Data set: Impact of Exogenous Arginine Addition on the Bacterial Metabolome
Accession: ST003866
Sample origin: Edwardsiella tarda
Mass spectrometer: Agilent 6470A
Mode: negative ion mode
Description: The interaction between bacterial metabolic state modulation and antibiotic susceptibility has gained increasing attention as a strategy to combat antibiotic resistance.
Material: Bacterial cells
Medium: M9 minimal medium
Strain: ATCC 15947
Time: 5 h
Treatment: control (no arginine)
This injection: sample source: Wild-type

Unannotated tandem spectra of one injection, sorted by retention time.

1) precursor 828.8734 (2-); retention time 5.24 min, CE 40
strong (>30%): 828.874 806.860
medium (5-30%): 154.061 807.358 144.113 119.049 830.405 807.862 127.049 153.066

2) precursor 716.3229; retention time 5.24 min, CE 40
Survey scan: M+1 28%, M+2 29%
strong (>30%): 716.319 88.039
medium (5-30%): 258.121 95.024 130.061 312.158 78.958 128.034 180.102 127.051

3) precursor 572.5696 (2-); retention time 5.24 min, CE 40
strong (>30%): 572.570 219.334
medium (5-30%): 219.360 96.968 96.008 116.071 818.033 860.580 128.034 101.788

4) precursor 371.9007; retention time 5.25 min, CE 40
strong (>30%): 143.070 241.072 220.229
medium (5-30%): 235.925 340.117 78.958 125.060 255.089 103.919 220.203

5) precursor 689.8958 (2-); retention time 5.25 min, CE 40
strong (>30%): 689.904
medium (5-30%): 596.428 668.338 145.097 184.072 96.007 693.444 303.465 113.034 229.167

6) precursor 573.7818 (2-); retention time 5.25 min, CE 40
strong (>30%): 564.776 218.311 573.783 88.039 218.285 96.008 327.167 217.098 565.279
medium (5-30%): 128.034

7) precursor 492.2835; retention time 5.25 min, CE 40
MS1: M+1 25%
strong (>30%): 295.264 492.283 78.958 462.273
medium (5-30%): 164.071 129.102 267.231 99.965 402.653 323.689

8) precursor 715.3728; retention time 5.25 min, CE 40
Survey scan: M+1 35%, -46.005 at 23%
strong (>30%): 78.958 96.008 88.039 697.376 127.050 128.034 224.838 698.319 158.925 253.084

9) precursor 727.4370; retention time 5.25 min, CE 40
strong (>30%): 78.958
medium (5-30%): 158.924 339.079 134.046 96.968 381.088
weak (<5%): 346.054 272.956 727.433 408.012

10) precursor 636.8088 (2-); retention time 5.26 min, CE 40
strong (>30%): 636.806 627.805 282.193
medium (5-30%): 628.304 219.290 300.204 195.076 88.039 96.008 225.172

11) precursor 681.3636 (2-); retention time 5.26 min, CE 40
strong (>30%): 405.176 225.135 96.008 127.050 208.108 128.034 226.119 113.071 672.346 671.836

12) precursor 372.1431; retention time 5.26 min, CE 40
strong (>30%): 143.070 235.926 340.118
medium (5-30%): 241.073 372.143 255.089 103.919 78.958 97.065 273.179

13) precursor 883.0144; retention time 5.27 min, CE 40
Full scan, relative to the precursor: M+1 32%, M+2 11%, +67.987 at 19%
strong (>30%): 78.958 230.855 841.013 391.991 247.857 134.046 817.370 638.454 127.050
medium (5-30%): 259.208

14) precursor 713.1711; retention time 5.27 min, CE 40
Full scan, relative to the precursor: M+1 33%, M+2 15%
strong (>30%): 78.958 217.767 713.167
medium (5-30%): 158.925 96.968 88.039 208.037 128.033 339.078
weak (<5%): 53.016

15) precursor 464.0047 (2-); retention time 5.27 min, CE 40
strong (>30%): 267.233
medium (5-30%): 78.958 295.263 196.037
weak (<5%): 140.010

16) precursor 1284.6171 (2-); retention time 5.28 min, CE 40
strong (>30%): 1284.616 1275.109 1275.612
medium (5-30%): 646.298 297.156 1276.114 419.241 279.146 1266.608 1266.108

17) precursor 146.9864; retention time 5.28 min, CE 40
strong (>30%): 146.986 68.995
medium (5-30%): 89.023 102.947 87.924 115.920 99.004

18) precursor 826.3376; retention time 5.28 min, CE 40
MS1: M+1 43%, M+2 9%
strong (>30%): 826.348 764.297 720.274 78.958 224.837 329.122 224.859 372.129 566.238 93.045

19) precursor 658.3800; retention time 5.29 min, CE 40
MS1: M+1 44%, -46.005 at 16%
strong (>30%): 658.384 128.034 88.039
medium (5-30%): 199.071 127.050 96.008 155.082 129.102 383.194 130.086

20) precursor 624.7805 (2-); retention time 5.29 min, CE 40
strong (>30%): 624.772 615.778 128.034
medium (5-30%): 144.076 88.039 616.276 602.624 111.019 221.484 199.072

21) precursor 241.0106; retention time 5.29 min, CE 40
strong (>30%): 196.984 241.015 130.992 154.992 68.994
medium (5-30%): 220.985 157.008 184.913 181.050 158.987

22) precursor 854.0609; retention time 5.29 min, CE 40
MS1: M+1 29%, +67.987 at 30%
strong (>30%): 812.047 78.958 314.927 854.071 596.436 604.512 128.033 279.924

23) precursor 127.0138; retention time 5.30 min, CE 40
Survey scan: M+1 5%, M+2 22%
strong (>30%): 127.013
medium (5-30%): 86.023 83.049 100.039
weak (<5%): 58.014 99.007

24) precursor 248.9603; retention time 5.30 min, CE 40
strong (>30%): 181.050 112.984
medium (5-30%): 163.039 135.044 137.060 119.049 203.032 116.995
weak (<5%): 145.010 228.991

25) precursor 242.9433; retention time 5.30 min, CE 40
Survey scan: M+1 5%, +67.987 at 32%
strong (>30%): 174.955 146.960
medium (5-30%): 128.995 118.965 220.819 199.000 130.992 92.995
weak (<5%): 222.981 220.845

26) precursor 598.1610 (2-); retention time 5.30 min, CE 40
strong (>30%): 598.160 158.924
medium (5-30%): 402.995 96.968 127.050 111.019 272.956 589.153 384.983 793.330

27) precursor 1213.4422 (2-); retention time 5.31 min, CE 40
strong (>30%): 1213.442
medium (5-30%): 214.071 216.051
weak (<5%): 198.040 300.073 1113.924 218.830 1204.431 258.062 186.076

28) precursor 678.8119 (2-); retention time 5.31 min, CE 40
strong (>30%): 678.810 656.799
medium (5-30%): 657.298 144.113 184.108 634.787 128.034 176.071 127.050 153.066

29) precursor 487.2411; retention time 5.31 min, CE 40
strong (>30%): 78.958 357.089
medium (5-30%): 96.968 369.089 487.238 128.034
weak (<5%): 117.018

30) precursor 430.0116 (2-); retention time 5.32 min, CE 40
strong (>30%): 78.958
medium (5-30%): 781.061
weak (<5%): 230.855
